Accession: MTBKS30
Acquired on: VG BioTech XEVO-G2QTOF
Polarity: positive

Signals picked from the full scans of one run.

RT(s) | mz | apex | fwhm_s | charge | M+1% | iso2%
330 | 215.179 | 1.1e3 | 10 | - | - | -
330 | 407.295 | 9.6e2 | 12 | - | - | -
330 | 1201.959 | 8.0e2 | 10 | 1 | 60 | -
330 | 267.210 | 7.7e2 | 16 | - | - | -
331 | 439.283 | 1.1e4 | 7 | 1 | 28 | -
331 | 705.348 | 5.1e3 | 7 | - | - | -
331 | 765.372 | 4.9e3 | 7 | - | - | -
331 | 421.273 | 1.3e3 | 9 | - | - | -
331 | 285.221 | 9.7e2 | 41 | - | - | -
333 | 525.269 | 1.9e3 | 16 | 1 | 28 | -
336 | 287.236 | 9.5e2 | 16 | - | - | -
338 | 595.240 | 7.3e3 | 4 | 1 | 28 | -
338 | 181.123 | 1.7e3 | 4 | - | - | -
338 | 203.179 | 1.4e3 | 7 | - | - | -
339 | 233.189 | 1.2e3 | 6 | - | - | -
339 | 435.252 | 1.2e3 | 6 | - | - | -
340 | 407.293 | 2.5e3 | 8 | - | - | -
340 | 205.071 | 1.7e3 | 6 | - | - | -
340 | 1073.520 | 1.3e3 | 8 | - | - | -
340 | 391.124 | 1.2e3 | 10 | - | - | -
340 | 187.061 | 1.1e3 | 9 | - | - | -
343 | 485.255 | 7.3e3 | 8 | 1 | 26 | -
343 | 467.245 | 8.5e2 | 7 | - | - | -
344 | 441.301 | 6.4e4 | 7 | 1 | 31 | 7
344 | 423.290 | 2.9e4 | 7 | 1 | 30 | 9
344 | 767.388 | 1.6e4 | 7 | 1 | 46 | -
344 | 405.279 | 9.2e3 | 7 | 1 | 32 | -
344 | 708.370 | 6.4e3 | 7 | - | - | -
344 | 689.356 | 5.1e3 | 9 | - | - | -
344 | 784.413 | 3.1e3 | 4 | - | - | -
344 | 501.322 | 2.0e3 | 8 | - | - | -
344 | 255.210 | 1.8e3 | 9 | 1 | 14 | -
344 | 459.312 | 1.3e3 | 9 | - | - | -
344 | 253.196 | 9.4e2 | 13 | - | - | -
344 | 251.180 | 8.9e2 | 10 | - | - | -
344 | 273.218 | 8.7e2 | 9 | - | - | -
347 | 301.217 | 4.3e3 | 7 | - | - | -
347 | 249.185 | 2.1e3 | 12 | - | - | -
347 | 203.179 | 1.8e3 | 10 | - | - | -
347 | 287.239 | 1.4e3 | 7 | - | - | -
347 | 463.272 | 1.3e3 | 10 | - | - | -
347 | 305.247 | 1.1e3 | 14 | - | - | -
347 | 231.049 | 8.0e2 | 14 | - | - | -
348 | 439.283 | 2.8e3 | 8 | 1 | 10 | -
348 | 217.194 | 1.7e3 | 7 | 1 | 21 | -
348 | 705.348 | 1.7e3 | 10 | - | - | -
348 | 1351.623 | 9.1e2 | 11 | 1 | 71 | -
348 | 171.099 | 8.1e2 | 13 | - | - | -
348 | 235.206 | 7.9e2 | 10 | - | - | -
351 | 531.206 | 1.9e4 | 8 | 1 | 30 | 9
351 | 469.260 | 6.1e3 | 8 | 1 | 23 | 6
351 | 549.217 | 5.6e3 | 8 | 1 | 19 | -
351 | 451.248 | 4.9e3 | 7 | 1 | 19 | -
351 | 1053.488 | 4.0e3 | 11 | - | - | -
351 | 433.238 | 2.9e3 | 8 | - | - | -
351 | 415.226 | 2.0e3 | 7 | - | - | -
351 | 550.219 | 1.5e3 | 8 | - | - | -
351 | 1134.433 | 9.8e2 | 7 | - | - | -
351 | 513.194 | 7.7e2 | 7 | - | - | -
352 | 567.227 | 4.0e4 | 11 | 1 | 32 | 11
352 | 169.086 | 2.7e4 | 11 | 1 | 9 | 1
352 | 1169.467 | 2.4e4 | 8 | 1 | 66 | 30
352 | 1089.511 | 8.6e3 | 8 | 1 | 54 | -
352 | 469.257 | 5.7e3 | 11 | 1 | 25 | -
352 | 125.096 | 4.5e3 | 11 | - | - | -
352 | 487.269 | 3.5e3 | 10 | - | - | -
352 | 123.080 | 3.4e3 | 11 | 1 | 11 | -
352 | 1151.457 | 2.8e3 | 7 | 1 | 79 | -
352 | 1035.479 | 2.4e3 | 7 | 1 | 54 | 28
352 | 381.140 | 1.7e3 | 11 | - | - | -
352 | 1073.509 | 1.2e3 | 8 | - | - | -
352 | 283.170 | 1.2e3 | 13 | - | - | -
354 | 449.234 | 1.6e3 | 7 | - | - | -
355 | 535.296 | 9.8e2 | 8 | - | - | -
355 | 763.351 | 9.6e2 | 4 | - | - | -
360 | 439.284 | 1.2e3 | 4 | - | - | -
361 | 441.299 | 2.8e3 | 4 | 1 | 30 | 11
361 | 485.253 | 7.7e3 | 4 | 1 | 18 | -
361 | 1006.522 | 3.0e3 | 4 | - | - | -
361 | 299.164 | 2.0e3 | 4 | - | - | -
361 | 281.155 | 1.7e3 | 5 | - | - | -
361 | 548.319 | 1.6e3 | 7 | 1 | 32 | -
361 | 449.231 | 1.2e3 | 4 | - | - | -
361 | 520.292 | 1.0e3 | 6 | - | - | -
361 | 541.221 | 9.0e2 | 4 | - | - | -
363 | 486.257 | 2.2e3 | 7 | - | - | -
364 | 749.382 | 8.7e2 | 5 | - | - | -
369 | 201.164 | 1.2e3 | 5 | 1 | 14 | -
370 | 441.299 | 2.2e3 | 4 | 1 | 29 | -
370 | 287.237 | 1.9e3 | 13 | - | - | -
370 | 171.101 | 2.7e3 | 4 | - | - | -
371 | 567.226 | 2.3e3 | 6 | 1 | 28 | -
371 | 569.237 | 1.4e3 | 4 | 1 | 23 | -
371 | 301.217 | 1.7e3 | 5 | 1 | 23 | -
371 | 549.215 | 1.6e3 | 6 | 1 | 33 | -
371 | 569.245 | 1.2e3 | 4 | 1 | 26 | -
372 | 549.269 | 9.6e2 | 5 | - | - | -
372 | 485.255 | 9.6e2 | 6 | 1 | 30 | -
375 | 169.085 | 5.3e3 | 5 | 1 | 7 | -
375 | 551.232 | 2.4e3 | 6 | 1 | 31 | 24
375 | 125.096 | 8.0e2 | 6 | - | - | -
375 | 435.254 | 9.0e2 | 5 | - | - | -
375 | 471.274 | 8.7e2 | 6 | 1 | 40 | -
376 | 261.221 | 1.2e3 | 4 | - | - | -
377 | 269.226 | 2.0e3 | 15 | 1 | 23 | -
378 | 707.364 | 8.3e3 | 3 | 1 | 37 | 7
378 | 423.292 | 8.4e2 | 6 | - | - | -
378 | 505.191 | 7.8e2 | 4 | - | - | -
380 | 471.278 | 1.6e3 | 4 | - | - | -
380 | 534.344 | 1.2e3 | 4 | 1 | 39 | -
380 | 453.258 | 9.8e2 | 9 | - | - | -
381 | 425.305 | 3.5e3 | 5 | 1 | 23 | -
381 | 285.185 | 3.1e3 | 7 | - | - | -
381 | 453.265 | 1.8e3 | 7 | 1 | 29 | -
381 | 506.313 | 9.7e2 | 7 | - | - | -
383 | 267.174 | 1.4e3 | 6 | - | - | -
383 | 613.300 | 9.8e2 | 5 | - | - | -
383 | 975.543 | 8.3e2 | 5 | 1 | 59 | -
384 | 451.248 | 5.0e3 | 5 | 1 | 27 | -
384 | 433.236 | 1.4e3 | 5 | - | - | -
384 | 532.325 | 1.2e3 | 7 | 1 | 26 | -
385 | 469.259 | 1.8e3 | 7 | - | - | -
385 | 504.298 | 1.4e3 | 4 | 1 | 29 | -
386 | 269.225 | 1.4e3 | 5 | 1 | 18 | -
386 | 287.238 | 1.2e3 | 10 | - | - | -
386 | 515.214 | 1.5e3 | 5 | 1 | 23 | -
387 | 423.289 | 2.2e3 | 6 | 1 | 30 | -
387 | 441.302 | 1.4e3 | 7 | 1 | 24 | -
387 | 405.279 | 1.3e3 | 3 | - | - | -
387 | 255.211 | 9.2e2 | 4 | - | - | -
388 | 457.294 | 1.2e3 | 5 | - | - | -
389 | 439.284 | 5.5e3 | 5 | 1 | 20 | -
389 | 705.346 | 1.1e3 | 5 | - | - | -
391 | 425.305 | 3.3e3 | 4 | 1 | 26 | -
391 | 293.190 | 2.0e3 | 5 | - | - | -
391 | 691.369 | 1.0e3 | 3 | - | - | -
392 | 435.253 | 5.3e3 | 4 | 1 | 24 | -
392 | 267.173 | 1.7e3 | 5 | - | - | -
392 | 311.201 | 9.2e2 | 6 | - | - | -
392 | 453.265 | 2.5e3 | 5 | 1 | 21 | -
392 | 471.275 | 2.0e3 | 6 | 1 | 25 | -
398 | 259.205 | 8.6e2 | 2 | - | - | -
398 | 451.248 | 1.5e3 | 4 | 1 | 28 | -
399 | 471.274 | 1.3e3 | 3 | 1 | 26 | -
401 | 217.195 | 5.6e3 | 4 | 1 | 20 | -
401 | 609.268 | 1.7e3 | 5 | - | - | -
401 | 287.237 | 9.8e2 | 7 | - | - | -
401 | 269.227 | 8.3e2 | 6 | - | - | -
403 | 423.289 | 5.7e4 | 5 | 1 | 31 | 6
403 | 689.355 | 3.5e4 | 5 | 1 | 42 | 11
403 | 749.375 | 3.4e4 | 5 | 1 | 43 | 10
403 | 1497.740 | 8.4e3 | 5 | - | - | -
403 | 766.403 | 6.8e3 | 5 | 1 | 41 | 9
403 | 405.278 | 5.7e3 | 5 | 1 | 27 | 6
403 | 787.333 | 3.1e3 | 6 | 1 | 54 | 15
403 | 441.300 | 3.0e3 | 10 | 1 | 32 | 6
403 | 1499.753 | 2.7e3 | 5 | - | - | -
403 | 255.211 | 2.6e3 | 7 | - | - | -
403 | 273.220 | 1.1e3 | 10 | - | - | -
403 | 777.334 | 8.7e2 | 5 | - | - | -
407 | 449.233 | 9.1e3 | 6 | - | - | -
407 | 467.242 | 3.3e3 | 6 | 1 | 31 | -
407 | 525.214 | 1.2e3 | 9 | - | - | -
410 | 437.267 | 3.2e3 | 7 | 1 | 30 | -
410 | 267.174 | 2.8e3 | 11 | 1 | 21 | -
410 | 453.263 | 2.3e3 | 6 | 1 | 25 | -
412 | 425.304 | 5.3e3 | 6 | 1 | 37 | -
412 | 751.390 | 2.1e3 | 9 | 1 | 44 | -
412 | 691.363 | 1.5e3 | 8 | - | - | -
412 | 407.294 | 9.6e2 | 9 | - | - | -
413 | 973.530 | 9.0e4 | 7 | 1 | 61 | -
413 | 469.258 | 4.3e4 | 7 | 1 | 32 | 6
413 | 169.085 | 2.1e4 | 7 | 1 | 12 | 2
413 | 283.169 | 1.8e4 | 7 | 1 | 19 | -
413 | 301.180 | 1.0e4 | 7 | 1 | 18 | -
413 | 1011.485 | 6.4e3 | 6 | 1 | 56 | 28
413 | 433.237 | 6.4e3 | 7 | 1 | 15 | -
413 | 451.248 | 5.4e3 | 8 | - | - | -
413 | 265.158 | 5.3e3 | 7 | 1 | 16 | -
413 | 125.095 | 4.1e3 | 7 | - | - | -
413 | 532.327 | 3.8e3 | 7 | 1 | 28 | 6
413 | 525.223 | 3.4e3 | 7 | 1 | 26 | -
413 | 123.080 | 3.4e3 | 7 | - | - | -
413 | 504.295 | 2.5e3 | 9 | - | - | -
413 | 415.228 | 1.4e3 | 7 | - | - | -
413 | 283.606 | 1.4e3 | 8 | 2 | 33 | -
413 | 938.502 | 1.3e3 | 7 | - | - | -
419 | 447.217 | 3.5e3 | 5 | 1 | 25 | -
419 | 465.232 | 7.9e2 | 3 | - | - | -
420 | 267.175 | 3.1e3 | 6 | 1 | 20 | -
421 | 453.264 | 1.5e3 | 5 | 1 | 24 | -
421 | 417.243 | 8.7e2 | 5 | - | - | -
421 | 435.253 | 1.9e3 | 6 | 1 | 38 | -
421 | 488.302 | 1.5e3 | 5 | - | - | -
421 | 516.332 | 1.4e3 | 5 | 1 | 23 | 10
421 | 509.232 | 8.6e2 | 5 | - | - | -
427 | 285.185 | 5.0e3 | 4 | 1 | 23 | -
427 | 435.254 | 1.8e3 | 5 | 1 | 13 | -
427 | 169.086 | 1.3e3 | 5 | - | - | -
428 | 471.275 | 2.7e3 | 5 | 1 | 34 | -
